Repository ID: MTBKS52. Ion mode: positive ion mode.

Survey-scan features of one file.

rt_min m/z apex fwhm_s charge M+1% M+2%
10.02 101.073 6.1e0 4 - - -
10.03 101.507 7.1e0 3 - - -
10.05 241.885 2.3e1 6 - - -
10.06 171.994 1.2e1 11 - - -
10.07 367.146 8.1e0 3 - - -
10.08 141.963 4.7e1 13 - - -
10.09 415.212 1.8e1 4 - - -
10.09 113.015 1.2e1 13 - - -
10.10 460.279 9.1e0 5 - - -
10.10 366.156 9.1e0 2 - - -
10.11 730.284 2.0e1 9 - - -
10.11 130.009 1.5e1 12 - - -
10.11 732.296 7.1e0 4 - - -
10.11 353.268 4.1e1 7 - - -
10.11 139.989 2.9e1 4 - - -
10.11 171.155 6.1e0 5 - - -
10.13 169.982 1.5e1 3 - - -
10.13 112.522 1.1e1 6 - - -
10.14 154.986 2.3e1 4 - - -
10.14 111.982 1.8e1 3 - - -
10.14 145.962 6.8e0 3 - - -
10.14 176.979 6.1e0 4 - - -
10.16 415.220 1.8e1 4 - - -
10.17 111.521 2.1e1 5 - - -
10.18 145.930 1.1e1 6 - - -
10.19 139.984 2.9e1 5 - - -
10.19 158.004 2.6e1 10 - - -
10.19 366.145 1.2e1 5 - - -
10.20 241.886 2.4e1 15 - - -
10.21 694.389 1.4e1 3 - - -
10.22 115.965 2.7e1 19 - - -
10.22 477.273 1.3e1 2 - - -
10.22 109.520 7.1e0 4 - - -
10.22 303.892 6.1e0 6 - - -
10.25 335.258 1.7e1 5 - - -
10.26 111.524 2.5e1 6 - - -
10.26 154.988 2.2e1 7 - - -
10.27 113.013 1.2e1 4 - - -
10.27 415.215 3.3e1 4 - - -
10.27 460.267 1.9e1 6 - - -
10.27 677.357 8.1e0 5 - - -
10.28 366.143 9.1e0 4 - - -
10.29 694.398 1.6e1 4 - - -
10.29 114.971 1.2e1 4 - - -
10.29 101.074 7.1e0 4 - - -
10.30 156.982 9.1e0 5 - - -
10.32 520.319 2.5e1 5 - - -
10.32 158.006 2.1e1 4 - - -
10.32 112.959 1.5e1 7 - - -
10.32 446.256 9.5e0 2 - - -
10.33 130.011 1.5e1 7 - - -
10.33 140.997 1.5e1 6 - - -
10.33 660.340 8.8e0 5 - - -
10.33 199.983 8.1e0 5 - - -
10.33 519.329 4.6e1 4 - - -
10.33 145.931 1.4e1 5 - - -
10.33 149.954 6.1e0 4 - - -
10.34 261.225 1.9e1 4 - - -
10.34 701.336 9.1e0 4 - - -
10.35 113.012 1.4e1 4 - - -
10.35 365.649 6.1e0 3 - - -
10.36 497.318 2.0e1 13 - - -
10.36 696.392 7.1e0 5 - - -
10.37 111.521 2.3e1 13 - - -
10.38 335.254 3.0e1 13 - - -
10.38 111.981 2.2e1 11 - - -
10.39 186.956 4.5e1 5 - - -
10.39 154.993 2.4e1 5 - - -
10.40 519.320 4.0e1 3 - - -
10.40 100.007 7.1e0 5 - - -
10.40 286.120 7.1e0 5 - - -
10.41 100.507 2.9e1 10 - - -
10.41 700.347 1.9e1 6 - - -
10.41 159.971 1.2e1 6 - - -
10.41 113.017 1.0e1 2 - - -
10.42 366.150 2.0e1 8 - - -
10.42 102.016 8.1e0 6 - - -
10.43 114.011 8.1e0 4 - - -
10.44 144.982 8.1e0 4 - - -
10.44 156.983 1.3e1 4 - - -
10.44 171.989 1.2e1 4 - - -
10.47 147.970 7.1e0 6 - - -
10.47 126.957 6.1e0 6 - - -
10.48 699.356 4.2e1 10 - - -
10.48 115.969 1.8e1 4 - - -
10.48 571.236 1.0e1 3 - - -
10.48 100.012 1.0e1 14 - - -
10.49 111.520 2.2e1 11 - - -
10.49 153.981 1.0e1 3 - - -
10.49 186.961 4.4e1 5 - - -
10.49 139.988 3.7e1 33 - - -
10.49 182.966 1.9e1 3 - - -
10.49 140.997 1.6e1 9 - - -
10.49 515.320 9.1e0 6 - - -
10.50 367.145 2.8e1 10 - - -
10.50 143.961 1.9e1 7 - - -
10.50 130.006 1.2e1 6 - - -
10.51 130.009 1.3e1 8 - - -
10.51 169.973 1.2e1 5 - - -
10.52 241.884 1.5e1 3 - - -
10.53 659.364 3.3e1 4 - - -
10.53 367.647 1.4e1 5 - - -
10.53 515.320 9.1e0 6 - - -
10.54 158.006 2.3e1 6 - - -
10.54 700.353 2.2e1 3 - - -
10.54 112.518 1.6e1 4 - - -
10.54 117.931 6.3e0 4 - - -
10.55 293.216 9.1e0 4 - - -
10.55 493.267 7.2e0 5 - - -
10.56 159.967 9.1e0 4 - - -
10.56 412.205 8.1e0 4 - - -
10.58 595.285 1.0e1 6 - - -
10.59 241.893 1.7e1 4 - - -
10.60 184.986 2.3e1 9 - - -
10.60 115.967 2.0e1 5 - - -
10.60 113.012 1.3e1 6 - - -
10.60 163.992 7.1e0 4 - - -
10.60 731.298 2.0e1 6 - - -
10.60 143.965 1.5e1 4 - - -
10.60 695.408 1.3e1 5 - - -
10.60 124.962 8.1e0 5 - - -
10.62 497.302 1.5e1 5 - - -
10.62 286.618 8.1e0 4 - - -
10.63 117.961 1.2e1 6 - - -
10.64 144.981 7.1e0 5 - - -
10.64 182.191 7.1e0 5 - - -
10.65 453.249 6.1e0 3 - - -
10.65 102.015 8.8e0 3 - - -
10.65 101.508 6.1e0 4 - - -
10.67 145.931 1.0e1 4 - - -
10.69 702.342 7.1e0 4 - - -
10.70 143.961 2.1e1 6 - - -
10.70 117.970 7.1e0 3 - - -
10.70 236.944 6.1e0 3 - - -
10.71 700.369 1.2e1 10 - - -
10.71 101.072 9.1e0 2 - - -
10.71 184.987 2.9e1 9 - - -
10.71 112.517 1.8e1 9 - - -
10.72 130.010 1.3e1 9 - - -
10.73 113.012 1.4e1 5 - - -
10.76 730.274 3.4e1 8 - - -
10.76 115.962 1.9e1 4 - - -
10.76 111.983 1.7e1 4 - - -
10.76 169.975 1.4e1 3 - - -
10.76 100.013 1.1e1 10 - - -
10.76 101.511 9.1e0 4 - - -
10.76 101.067 9.1e0 3 - - -
10.76 142.961 6.1e0 4 - - -
10.76 236.928 6.8e0 4 - - -
10.78 699.353 4.9e1 3 1 34 -
10.78 577.264 1.5e1 4 - - -
10.79 367.151 2.5e1 8 - - -
10.79 143.964 1.9e1 9 - - -
10.79 100.008 9.1e0 5 - - -
10.79 140.956 8.1e0 3 - - -
10.80 113.018 1.4e1 12 - - -
10.80 293.204 9.1e0 3 - - -
10.81 354.275 2.5e1 3 - - -
10.81 617.269 1.0e1 4 - - -
10.82 143.961 2.1e1 4 - - -
10.83 115.967 2.6e1 3 - - -
10.83 142.996 1.1e1 5 - - -
10.86 111.520 2.9e1 35 - - -
10.86 452.237 1.4e1 4 - - -
10.87 100.011 1.1e1 3 - - -
10.87 165.994 9.2e0 5 - - -
10.87 141.961 4.1e1 7 - - -
10.87 278.220 2.5e1 6 - - -
10.87 241.890 2.0e1 3 - - -
10.87 130.011 1.8e1 3 - - -
10.88 139.991 3.8e1 12 - - -
10.88 111.516 1.9e1 8 - - -
10.88 182.187 6.1e0 4 - - -
10.90 158.002 2.5e1 8 - - -
10.90 101.071 1.1e1 11 - - -
10.90 169.971 1.1e1 4 - - -
10.90 159.962 9.0e0 6 - - -
10.91 130.967 3.7e1 21 - - -
10.91 165.982 1.4e1 5 - - -
10.92 505.257 2.7e1 12 - - -
10.92 492.263 1.8e1 5 - - -
10.93 527.227 1.0e1 6 - - -
10.93 494.319 6.1e0 5 - - -
10.95 137.967 9.2e0 4 - - -
10.96 154.987 2.1e1 4 - - -
10.97 100.007 1.0e1 6 - - -
10.98 337.270 1.6e1 3 - - -
10.98 130.010 1.2e1 4 - - -
10.98 110.522 7.1e0 7 - - -
10.99 113.014 1.5e1 4 - - -
11.00 143.959 2.2e1 8 - - -
11.00 101.502 6.1e0 6 - - -
11.01 144.984 9.2e0 5 - - -
11.02 141.955 3.6e1 3 - - -
11.02 558.165 1.1e1 7 - - -
11.02 102.017 8.6e0 4 - - -
11.04 100.013 1.2e1 9 - - -
11.04 518.335 1.2e1 3 - - -
11.04 102.032 8.1e0 3 - - -
11.04 635.193 1.3e1 3 - - -
11.04 101.077 1.2e1 5 - - -
11.06 139.990 4.5e1 9 - - -
11.06 158.003 1.9e1 4 - - -
11.06 126.967 6.1e0 4 - - -
11.07 115.965 2.5e1 7 - - -
11.07 140.998 1.3e1 4 - - -
11.07 142.992 6.2e0 4 - - -
11.07 176.974 6.1e0 8 - - -
11.08 223.985 1.3e1 4 - - -
11.08 117.963 1.3e1 4 - - -
11.08 112.962 8.2e0 9 - - -
11.09 101.009 8.1e0 5 - - -
11.10 579.280 3.9e1 12 - - -
11.10 114.973 6.4e0 5 - - -
11.11 144.982 8.7e0 6 - - -
11.11 153.980 8.1e0 5 - - -
11.12 112.516 1.8e1 12 - - -
11.14 241.884 1.7e1 7 - - -
11.14 101.071 1.0e1 11 - - -
11.15 158.001 2.5e1 10 - - -
11.15 113.021 1.3e1 8 - - -
11.15 143.961 2.2e1 8 - - -
11.16 353.271 4.4e1 3 - - -
11.16 159.973 1.1e1 5 - - -
11.17 111.985 1.8e1 7 - - -
11.18 537.300 1.2e1 4 - - -
11.18 452.242 1.0e1 3 - - -
11.19 532.326 7.1e0 6 - - -
11.21 139.988 3.7e1 10 - - -
11.21 353.264 3.6e1 4 - - -
11.21 145.953 1.1e1 10 - - -
11.22 100.010 1.1e1 10 - - -
11.23 241.194 7.7e0 7 - - -
11.24 337.273 2.6e1 5 - - -
11.24 143.964 2.3e1 8 - - -
11.24 113.015 1.5e1 6 - - -
11.24 497.308 1.3e1 5 - - -
11.24 102.026 8.1e0 3 - - -
11.24 403.148 6.1e0 4 - - -
11.25 115.964 2.5e1 8 - - -
11.25 165.984 1.6e1 5 - - -
11.25 142.989 9.1e0 7 - - -
11.26 580.268 1.5e1 2 - - -
11.26 452.235 9.1e0 4 - - -
11.26 568.251 6.1e0 2 - - -
11.26 337.168 6.1e0 3 - - -
11.26 156.994 1.1e1 5 - - -
11.27 153.973 1.0e1 6 - - -
11.27 355.287 7.1e0 6 - - -
11.27 117.962 7.1e0 3 - - -
11.28 137.959 7.1e0 6 - - -
11.29 507.266 1.6e1 6 - - -
11.30 115.969 2.0e1 6 - - -
11.30 178.994 6.1e0 4 - - -
11.31 101.067 1.2e1 6 - - -
11.31 461.171 1.1e1 5 - - -
11.31 114.976 6.1e0 2 - - -
11.31 141.964 4.0e1 5 - - -
11.31 559.172 2.4e1 11 - - -
11.31 111.982 1.8e1 9 - - -
11.31 281.083 1.0e1 4 - - -
11.32 558.159 3.2e1 6 - - -
11.32 561.167 1.9e1 4 - - -
11.33 139.990 3.6e1 6 - - -
11.33 452.243 2.7e1 4 - - -
11.33 523.277 1.4e1 5 - - -
11.33 169.978 1.1e1 5 - - -
11.33 130.007 9.1e0 3 - - -
11.33 413.203 8.1e0 5 - - -
11.33 302.981 8.1e0 9 - - -
11.34 632.206 1.2e1 9 - - -
11.35 143.963 2.8e1 5 - - -
11.36 186.956 3.7e1 3 - - -
11.36 1015.307 1.1e1 5 - - -
11.36 159.965 1.1e1 5 - - -
11.37 112.518 1.9e1 16 - - -
11.37 142.982 8.6e0 4 - - -
11.37 144.989 7.2e0 5 - - -
11.37 163.998 6.6e0 2 - - -
11.38 580.280 2.3e1 4 - - -
11.38 124.962 9.1e0 4 - - -
11.38 282.903 7.1e0 4 - - -
11.38 278.621 5.5e0 4 - - -
11.39 546.359 1.5e1 3 - - -
11.39 287.630 1.5e1 5 - - -
11.39 145.955 1.0e1 3 - - -
11.39 530.239 6.8e0 4 - - -
11.39 410.213 6.1e0 6 - - -
11.40 111.520 2.8e1 16 - - -
11.40 117.960 1.1e1 6 - - -
11.40 1018.517 6.1e0 5 - - -
11.40 482.293 6.1e0 5 - - -
11.41 542.326 1.9e1 4 - - -
11.42 489.257 1.6e1 9 - - -
11.42 113.014 1.5e1 11 - - -
11.42 223.991 8.1e0 5 - - -
11.42 546.349 2.0e1 5 - - -
11.42 130.005 1.1e1 2 - - -
11.42 112.087 5.8e0 5 - - -
11.43 619.266 1.5e1 5 - - -
11.44 452.238 3.5e1 4 - - -
11.44 581.295 1.1e1 5 - - -
11.45 336.258 1.6e1 4 - - -
11.45 338.274 1.2e1 2 - - -
11.45 130.010 1.1e1 2 - - -
11.46 114.013 7.0e0 3 - - -
11.47 143.962 2.1e1 2 - - -
11.47 288.630 1.6e1 7 - - -
11.48 598.302 8.1e0 3 - - -
11.48 144.976 8.1e0 4 - - -
11.48 139.989 4.4e1 7 - - -
11.48 633.202 3.2e1 8 - - -
11.48 497.301 2.7e1 9 - - -
11.49 243.207 1.6e1 4 - - -
11.49 141.000 1.4e1 3 - - -
11.51 158.000 1.5e1 6 - - -
11.51 259.211 1.5e1 7 - - -
11.51 137.960 1.0e1 3 - - -
11.52 532.349 2.9e1 10 - - -
11.52 130.966 2.5e1 11 - - -
11.52 571.239 1.4e1 3 - - -
11.52 165.982 1.2e1 4 - - -
11.53 100.011 1.2e1 4 - - -
11.53 523.297 3.0e1 7 - - -
11.53 311.038 5.6e0 4 - - -
11.54 488.243 4.7e1 6 - - -
11.54 101.072 9.1e0 3 - - -
11.55 337.277 3.7e1 7 - - -
11.55 184.986 2.7e1 4 - - -
11.55 580.273 1.6e1 5 - - -
11.55 138.975 7.1e0 5 - - -
11.55 101.505 6.1e0 6 - - -
11.55 403.156 6.1e0 7 - - -
11.56 558.170 1.4e1 4 - - -
11.56 102.017 6.1e0 5 - - -
11.58 143.962 2.8e1 6 - - -
11.58 110.517 6.1e0 9 - - -
11.58 461.220 5.2e0 4 - - -
11.59 145.951 1.3e1 5 - - -
11.59 338.285 1.0e1 7 - - -
11.59 182.194 8.1e0 5 - - -
11.59 128.951 2.5e1 8 - - -
11.59 154.999 2.4e1 4 - - -
11.59 287.626 9.1e0 5 - - -
11.60 564.194 8.1e0 4 - - -
11.62 336.264 1.9e1 5 - - -
11.62 165.986 1.3e1 5 - - -
11.62 137.965 1.1e1 4 - - -
11.62 461.290 7.1e0 6 - - -
11.63 279.235 4.2e1 4 - - -
11.63 130.971 2.4e1 8 - - -
11.63 159.962 7.1e0 5 - - -
11.64 186.960 3.2e1 6 - - -
11.64 229.048 1.9e1 5 - - -
11.64 158.006 1.8e1 3 - - -
11.65 561.174 2.6e1 4 - - -
11.65 223.988 1.2e1 3 - - -
11.65 149.025 8.1e0 3 - - -
11.66 489.255 4.4e1 5 - - -
11.66 141.959 3.4e1 12 - - -
11.66 128.953 2.6e1 7 - - -
11.66 223.991 1.4e1 5 - - -
11.66 506.261 1.1e1 4 - - -
11.66 243.879 6.1e0 5 - - -
11.67 453.247 7.1e0 4 - - -
11.68 471.248 2.3e1 5 - - -
11.68 287.626 1.9e1 4 - - -
11.68 580.266 1.4e1 7 - - -
11.68 111.982 1.4e1 9 - - -
11.68 100.008 9.4e0 4 - - -
11.68 108.968 6.1e0 4 - - -
11.69 452.236 3.6e1 4 - - -
11.70 287.125 1.0e1 4 - - -
11.70 415.226 6.1e0 3 - - -
11.70 139.985 3.8e1 4 - - -
11.71 243.204 1.3e1 3 - - -
11.71 561.388 6.1e0 4 - - -
11.72 178.990 9.1e0 7 - - -
11.73 158.005 2.0e1 9 - - -
11.73 140.947 7.1e0 4 - - -
11.73 1103.034 7.1e0 6 - - -
11.74 496.336 2.7e1 5 - - -
11.74 569.237 1.8e1 5 - - -
11.75 489.254 2.6e1 5 - - -
11.75 497.315 1.9e1 5 - - -
11.75 546.362 1.5e1 5 - - -
11.75 279.233 4.6e1 10 - - -
11.75 538.301 2.1e1 11 - - -
11.75 130.009 1.4e1 10 - - -
11.75 159.968 1.0e1 5 - - -
11.76 568.229 2.7e1 6 - - -
11.76 311.035 1.3e1 3 - - -
11.76 573.235 7.1e0 4 - - -
11.77 141.959 3.7e1 5 - - -
11.77 113.013 2.3e1 5 - - -
11.77 128.950 2.2e1 7 - - -
11.77 143.957 1.9e1 5 - - -
11.77 1103.796 6.1e0 5 - - -
11.77 258.897 6.1e0 5 - - -
11.78 110.018 4.1e1 10 - - -
